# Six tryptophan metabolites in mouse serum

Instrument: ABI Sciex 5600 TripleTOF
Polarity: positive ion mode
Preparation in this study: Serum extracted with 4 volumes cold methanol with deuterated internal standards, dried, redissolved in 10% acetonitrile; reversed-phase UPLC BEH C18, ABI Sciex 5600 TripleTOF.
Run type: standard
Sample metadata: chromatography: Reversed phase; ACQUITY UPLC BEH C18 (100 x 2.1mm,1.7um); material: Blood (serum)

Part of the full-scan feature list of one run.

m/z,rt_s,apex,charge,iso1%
293.8532,10,1.7e2,-,-
142.9892,10,3.7e1,-,-
171.9938,16,7.7e1,-,-
332.8125,16,4.4e1,-,-
343.8371,18,8.9e1,-,-
353.8717,18,8.1e1,-,-
564.1953,18,8.0e1,-,-
285.8483,18,3.7e1,-,-
280.8668,21,4.1e1,-,-
295.8487,23,1.0e2,-,-
333.8123,23,6.7e1,-,-
168.9168,23,4.6e1,-,-
175.9753,23,4.0e1,-,-
144.0644,23,3.3e1,-,-
173.0789,26,7.5e1,-,-
425.7899,26,3.2e1,-,-
361.2347,29,7.4e1,-,-
237.9385,29,5.3e1,-,-
219.8981,29,4.5e1,-,-
223.0643,29,4.4e1,-,-
263.9007,29,4.3e1,-,-
304.8935,31,1.1e2,-,-
272.8794,31,9.7e1,-,-
110.0599,31,3.5e1,-,-
373.1007,34,6.9e1,-,-
162.9676,34,3.7e1,-,-
184.9627,34,3.5e1,-,-
151.1112,34,3.4e1,-,-
121.0644,34,3.1e1,-,-
372.1013,36,1.2e2,-,-
285.8807,36,7.1e1,-,-
327.0777,36,6.2e1,-,-
87.9430,36,6.2e1,-,-
193.1204,36,5.0e1,-,-
241.2535,36,4.8e1,-,-
74.9523,36,3.0e1,-,-
363.7841,39,1.8e2,-,-
183.0761,39,1.0e2,-,-
171.1474,39,3.3e1,-,-
336.8677,42,1.1e2,-,-
171.0998,42,8.1e1,-,-
400.7559,42,5.7e1,-,-
301.0742,42,5.7e1,-,-
177.0893,42,4.9e1,-,-
183.9620,42,4.2e1,-,-
295.8400,44,6.2e1,-,-
211.1013,44,3.4e1,-,-
194.1171,47,1.0e3,-,-
138.9714,47,8.6e1,-,-
140.9938,47,8.5e1,-,-
314.8283,47,8.4e1,-,-
373.0956,47,7.5e1,-,-
389.2519,47,3.8e1,-,-
276.8948,49,2.1e2,-,-
386.1497,49,9.7e1,-,-
172.9553,49,7.5e1,-,-
103.9579,49,7.5e1,-,-
145.1319,49,5.9e1,-,-
77.9983,49,5.4e1,-,-
84.9592,52,4.7e2,-,-
125.9858,52,2.3e2,-,-
110.0083,52,1.9e2,-,-
68.9931,52,1.8e2,-,-
98.9611,52,1.4e2,-,-
61.0074,52,1.3e2,-,-
56.9637,52,1.2e2,-,-
228.0847,52,1.2e2,-,-
161.0119,52,1.2e2,-,-
62.8657,52,1.2e2,-,-
255.8338,52,1.0e2,-,-
195.1016,52,9.6e1,-,-
175.9743,52,9.5e1,-,-
277.8614,52,8.4e1,-,-
83.9968,52,8.2e1,-,-
122.0960,52,6.8e1,-,-
109.9435,52,5.7e1,-,-
284.8342,52,4.9e1,-,-
89.5062,52,4.8e1,-,-
143.0809,52,3.4e1,-,-
130.0847,52,3.3e1,-,-
82.9964,55,1.9e2,-,-
234.0973,55,1.3e2,-,-
230.8886,55,1.1e2,-,-
436.3420,55,1.1e2,-,-
140.9890,55,6.8e1,-,-
234.9469,55,5.0e1,-,-
205.0848,55,4.6e1,-,-
99.9472,55,2.9e1,-,-
108.9603,57,5.6e1,-,-
286.8289,57,4.3e1,-,-
177.0534,57,4.2e1,-,-
235.1698,57,3.9e1,-,-
122.9635,60,4.3e2,-,-
332.0957,60,8.2e1,-,-
336.8617,60,7.6e1,-,-
81.9369,60,7.1e1,-,-
363.7915,60,6.4e1,-,-
359.2040,60,5.5e1,-,-
285.8841,60,5.2e1,-,-
372.1022,60,4.6e1,-,-
94.9651,60,3.9e1,-,-
72.0806,60,3.0e1,-,-
208.9432,62,6.0e2,1,16
190.9326,62,5.1e2,-,-
286.9207,62,2.0e2,-,-
193.9175,62,9.4e1,-,-
313.8478,62,6.9e1,-,-
206.9448,62,5.7e1,-,-
226.9094,62,5.5e1,-,-
311.8779,62,5.4e1,-,-
179.1058,62,3.4e1,-,-
80.0489,65,9.3e1,-,-
178.1219,65,9.1e1,-,-
237.9403,65,6.9e1,-,-
414.2676,65,6.2e1,-,-
263.8999,65,6.1e1,-,-
185.9259,65,5.5e1,-,-
356.2808,65,5.0e1,-,-
337.8681,65,3.3e1,-,-
69.9935,65,3.1e1,-,-
310.8488,67,9.1e1,-,-
196.9136,67,6.3e1,-,-
125.9643,67,5.6e1,-,-
134.0811,67,4.5e1,-,-
301.8508,67,4.4e1,-,-
174.9548,67,3.9e1,-,-
184.9855,70,1.5e2,-,-
234.9439,70,1.1e2,-,-
186.9806,70,8.7e1,-,-
213.9224,70,8.0e1,-,-
115.9631,70,7.8e1,-,-
217.1070,70,7.0e1,-,-
171.9914,70,6.7e1,-,-
276.1204,70,5.9e1,-,-
363.0766,70,5.4e1,-,-
274.0934,70,4.7e1,-,-
113.9413,70,4.3e1,-,-
129.9331,70,4.0e1,-,-
90.9466,70,3.7e1,-,-
55.0091,73,1.7e2,-,-
60.0442,73,1.7e2,-,-
160.9642,73,8.2e1,-,-
131.9650,73,8.0e1,-,-
336.1288,73,5.1e1,-,-
178.9848,73,3.0e1,-,-
355.1107,75,6.1e1,-,-
371.3152,75,5.2e1,-,-
131.1170,75,4.2e1,-,-
123.0534,75,3.9e1,-,-
116.9745,75,3.7e1,-,-
371.1006,78,1.7e2,-,-
225.9136,78,6.4e1,-,-
351.1005,78,4.3e1,-,-
330.8416,80,9.7e1,-,-
135.9465,80,6.0e1,-,-
519.1380,80,4.3e1,-,-
105.9800,83,1.1e3,-,-
62.9895,83,9.5e2,-,-
301.9577,83,9.3e2,-,-
246.9299,83,7.7e2,-,-
223.9436,83,7.1e2,-,-
137.0011,83,6.8e2,-,-
134.9551,83,5.7e2,-,-
305.9340,83,5.4e2,-,-
150.9501,83,5.3e2,-,-
78.7776,83,4.9e2,-,-
65.9933,83,3.7e2,-,-
149.9424,83,2.9e2,-,-
263.9347,83,2.8e2,-,-
260.9548,83,1.7e2,-,-
363.8579,83,1.7e2,-,-
179.0163,83,1.2e2,-,-
114.9852,83,1.2e2,-,-
240.9861,86,5.8e2,-,-
162.9720,86,5.2e2,-,-
62.0176,86,3.1e2,-,-
180.9432,86,2.7e2,-,-
134.9193,86,2.4e2,-,-
225.0100,86,2.4e2,-,-
133.9476,86,2.1e2,-,-
168.9154,86,1.4e2,-,-
136.9521,86,1.1e2,-,-
167.9537,88,7.9e2,-,-
258.9580,88,7.0e2,-,-
106.8095,88,4.2e2,-,-
257.1466,88,2.8e2,-,-
156.0407,88,1.9e2,-,-
63.8020,88,1.7e2,-,-
324.8736,88,1.4e2,-,-
281.9045,88,1.3e2,-,-
208.9431,91,7.9e2,-,-
217.1034,91,3.2e2,-,-
55.9340,91,2.2e2,-,-
313.1440,93,4.3e2,-,-
236.9383,93,2.9e2,-,-
95.0158,93,1.4e2,-,-
55.0088,96,1.9e2,-,-
129.0516,101,3.7e2,-,-
131.9290,101,2.6e2,-,-
82.9961,101,6.6e1,-,-
336.8638,101,5.8e1,-,-
194.1176,104,2.3e2,-,-
122.9635,104,1.6e2,-,-
68.9933,104,7.7e1,-,-
333.8133,104,7.4e1,-,-
141.0684,104,6.5e1,-,-
313.8474,104,4.1e1,-,-
177.0547,104,3.8e1,-,-
81.9368,104,3.7e1,-,-
55.0073,106,1.6e2,-,-
140.9933,106,6.6e1,-,-
164.9188,106,6.2e1,-,-
292.1026,106,2.6e1,-,-
386.1539,106,2.5e1,-,-
249.1845,109,1.3e2,-,-
285.8825,109,9.4e1,-,-
171.9933,109,6.2e1,-,-
174.9532,109,4.8e1,-,-
171.0996,109,3.8e1,-,-
145.4250,109,3.8e1,-,-
213.1083,109,3.6e1,-,-
235.8687,109,3.3e1,-,-
145.9536,111,1.1e2,-,-
154.9661,111,9.2e1,-,-
371.3146,111,7.5e1,-,-
69.0121,111,4.9e1,-,-
284.8326,111,4.9e1,-,-
255.8322,111,4.1e1,-,-
219.8966,111,4.0e1,-,-
296.8610,114,7.1e1,-,-
408.7894,114,6.9e1,-,-
184.0574,114,5.8e1,-,-
186.9802,114,5.5e1,-,-
108.9607,114,4.4e1,-,-
155.9678,114,3.9e1,-,-
157.0831,114,2.7e1,-,-
234.9447,117,9.2e1,-,-
445.1195,117,8.9e1,-,-
101.9633,117,8.0e1,-,-
137.9630,117,5.2e1,-,-
416.3678,117,5.0e1,-,-
355.0694,117,5.0e1,-,-
145.1330,117,4.7e1,-,-
388.8247,117,3.1e1,-,-
303.8840,119,8.4e1,-,-
295.8403,119,5.9e1,-,-
386.1506,119,4.7e1,-,-
230.8895,119,4.5e1,-,-
281.0506,119,4.0e1,-,-
197.0922,119,3.0e1,-,-
258.8853,122,1.3e2,-,-
307.8626,122,7.2e1,-,-
268.9084,122,6.4e1,-,-
351.0972,122,5.3e1,-,-
115.9626,122,5.0e1,-,-
239.1620,122,2.3e1,-,-
156.9640,124,1.8e2,-,-
139.9626,124,1.8e2,-,-
184.9845,124,1.6e2,-,-
392.8186,124,9.4e1,-,-
331.8134,124,9.0e1,-,-
155.0022,124,5.4e1,-,-
177.0905,124,5.4e1,-,-
389.2539,124,4.9e1,-,-
237.9376,124,4.4e1,-,-
60.0801,124,3.4e1,-,-
116.1066,124,3.0e1,-,-
147.1100,124,2.6e1,-,-
190.9324,127,3.3e2,-,-
128.9697,127,1.6e2,-,-
293.8554,127,1.4e2,-,-
182.9852,127,1.3e2,-,-
393.2949,127,1.3e2,-,-
372.1004,127,1.2e2,-,-
294.8631,127,9.7e1,-,-
310.8487,127,8.7e1,-,-
223.9055,127,8.4e1,-,-
107.9499,127,8.4e1,-,-
143.0795,127,6.6e1,-,-
218.9257,127,6.5e1,-,-
263.8643,127,5.7e1,-,-
301.1613,127,3.7e1,-,-
139.1112,127,3.3e1,-,-
72.0803,127,3.0e1,-,-
148.9322,130,1.5e2,-,-
123.0544,130,1.1e2,-,-
245.0789,130,8.6e1,-,-
146.9369,130,8.4e1,-,-
73.9445,130,7.8e1,-,-
136.0610,130,7.7e1,-,-
195.0995,130,7.7e1,-,-
235.1691,130,7.6e1,-,-
139.9868,130,7.3e1,-,-
259.8917,130,6.7e1,-,-
217.8591,130,6.5e1,-,-
343.8401,130,6.1e1,-,-
69.0442,130,5.9e1,-,-
308.8624,130,5.8e1,-,-
112.0053,130,5.5e1,-,-
142.9604,132,2.5e2,-,-
239.0897,132,2.0e2,-,-
56.1554,132,4.8e1,-,-
143.0323,132,4.6e1,-,-
129.9331,132,4.1e1,-,-
174.9908,132,4.0e1,-,-
125.9863,132,3.4e1,-,-
114.1082,132,2.7e1,-,-
209.9445,135,6.0e1,-,-
398.7623,135,5.5e1,-,-
309.2013,137,8.5e1,-,-
253.8389,137,4.6e1,-,-
177.9111,137,4.0e1,-,-
178.1231,137,3.8e1,-,-
150.9304,137,2.9e1,-,-
241.8825,140,8.2e1,-,-
353.8610,140,5.7e1,-,-
157.0858,140,5.2e1,-,-
332.2787,140,4.3e1,-,-
341.0962,143,8.8e1,-,-
130.0852,143,3.5e1,-,-
178.9190,143,2.9e1,-,-
205.0851,145,3.8e1,-,-
69.0125,145,3.7e1,-,-
256.8903,145,3.1e1,-,-
160.0750,148,7.8e2,-,-
387.8482,148,1.0e2,-,-
191.9378,148,9.7e1,-,-
285.2792,148,9.3e1,-,-
286.9203,148,8.9e1,-,-
115.9375,148,8.8e1,-,-
160.9644,148,8.2e1,-,-
159.1131,148,6.4e1,-,-
158.0953,148,4.9e1,-,-
129.9697,148,4.8e1,-,-
136.0744,148,4.3e1,-,-
153.0546,148,3.8e1,-,-
144.9588,148,3.7e1,-,-
355.0687,150,6.3e1,-,-
400.1643,150,5.4e1,-,-
275.1617,150,3.9e1,-,-
348.0643,150,3.9e1,-,-
230.8890,150,3.9e1,-,-
206.1016,150,3.2e1,-,-
151.9219,150,3.2e1,-,-
193.0874,150,3.0e1,-,-
118.9407,153,7.1e1,-,-
196.9149,153,5.8e1,-,-
333.8126,153,4.8e1,-,-
56.0490,153,3.6e1,-,-
183.9650,153,2.8e1,-,-
117.9339,156,3.6e2,-,-
371.1014,156,1.7e2,-,-
245.8940,156,7.0e1,-,-
135.9442,156,6.1e1,-,-
223.0642,156,5.5e1,-,-
349.0614,156,4.9e1,-,-
273.1668,156,4.3e1,-,-
138.9712,156,4.3e1,-,-
281.0488,156,4.2e1,-,-
78.9839,156,4.0e1,-,-
123.0430,156,3.7e1,-,-
100.9311,158,7.8e1,-,-
75.0435,158,7.7e1,-,-
213.9222,158,6.8e1,-,-
52.0052,158,5.8e1,-,-
389.2486,158,4.8e1,-,-
165.0905,158,4.1e1,-,-
171.9931,158,3.9e1,-,-
164.0782,158,3.2e1,-,-
195.9117,161,3.3e2,-,-
59.0487,161,1.5e2,-,-
257.2477,161,9.4e1,-,-
297.0814,161,4.6e1,-,-
246.8616,161,3.5e1,-,-
145.9290,163,2.4e2,-,-
127.0380,163,6.8e1,-,-
145.0480,163,6.8e1,-,-
131.1166,163,6.3e1,-,-
223.0944,163,6.2e1,-,-
215.1268,163,4.8e1,-,-
90.9467,163,4.2e1,-,-
99.0440,163,2.9e1,-,-
194.1176,166,1.2e3,-,-
75.0256,166,7.3e2,-,-
176.9294,166,3.0e2,-,-
245.0749,166,6.1e1,-,-
159.1119,166,5.4e1,-,-
253.1801,166,5.3e1,-,-
193.1218,166,4.1e1,-,-
126.0560,166,3.5e1,-,-
234.0972,168,4.5e2,-,-
182.9617,168,1.5e2,-,-
392.2872,168,1.4e2,-,-
341.0927,168,1.4e2,-,-
183.0755,168,1.1e2,-,-
140.9606,168,9.5e1,-,-
296.8597,168,9.2e1,-,-
412.7593,168,7.2e1,-,-
56.1549,168,6.3e1,-,-
191.1038,168,5.5e1,-,-
